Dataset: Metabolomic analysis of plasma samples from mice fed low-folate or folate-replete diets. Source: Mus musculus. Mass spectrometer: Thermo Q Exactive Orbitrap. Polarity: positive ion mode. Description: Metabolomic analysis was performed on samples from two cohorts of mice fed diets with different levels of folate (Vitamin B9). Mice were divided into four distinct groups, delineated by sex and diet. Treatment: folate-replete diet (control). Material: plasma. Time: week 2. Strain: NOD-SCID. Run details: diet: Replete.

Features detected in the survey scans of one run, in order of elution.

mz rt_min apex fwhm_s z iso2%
241.154 12.68 1.1e5 13 - -
111.055 12.70 9.7e4 31 - -
755.742 12.72 2.2e5 8 - -
218.150 12.72 2.0e5 17 - -
189.113 12.72 1.6e5 57 - -
212.087 12.74 2.6e5 26 - -
776.482 12.76 1.9e5 15 - -
130.159 12.76 9.7e4 31 - -
126.103 12.78 2.4e5 44 - -
188.139 12.80 2.8e5 18 - -
776.534 12.82 1.9e5 10 - -
144.102 12.84 1.8e5 18 - -
372.216 12.86 2.8e5 16 - -
193.134 12.86 1.3e5 54 - -
832.582 12.86 1.3e5 29 - -
735.829 12.88 2.1e5 7 - -
302.182 12.88 2.0e5 18 - -
236.073 12.90 1.2e5 31 - -
763.596 12.92 1.4e5 13 - -
110.071 12.92 1.3e5 36 - -
241.031 12.92 1.2e5 47 - -
798.643 12.92 9.8e4 13 - -
212.106 12.94 1.9e5 22 - -
391.960 12.94 1.0e5 35 - -
755.793 12.96 2.2e5 6 - -
405.199 12.96 1.3e5 31 - -
139.050 12.96 8.4e4 18 - -
735.692 12.98 8.7e4 6 - -
207.124 13.00 1.0e5 11 - -
241.155 13.00 8.6e4 18 - -
787.664 13.02 1.1e5 22 - -
160.108 13.02 7.9e4 10 - -
250.051 13.04 5.4e5 43 - -
396.915 13.04 1.2e5 30 - -
212.081 13.06 9.7e4 19 - -
142.948 13.12 1.5e5 46 - -
164.930 13.12 1.2e5 39 - -
128.953 13.14 4.6e5 39 - -
803.230 13.14 7.7e4 12 - -
164.067 13.16 8.5e4 29 - -
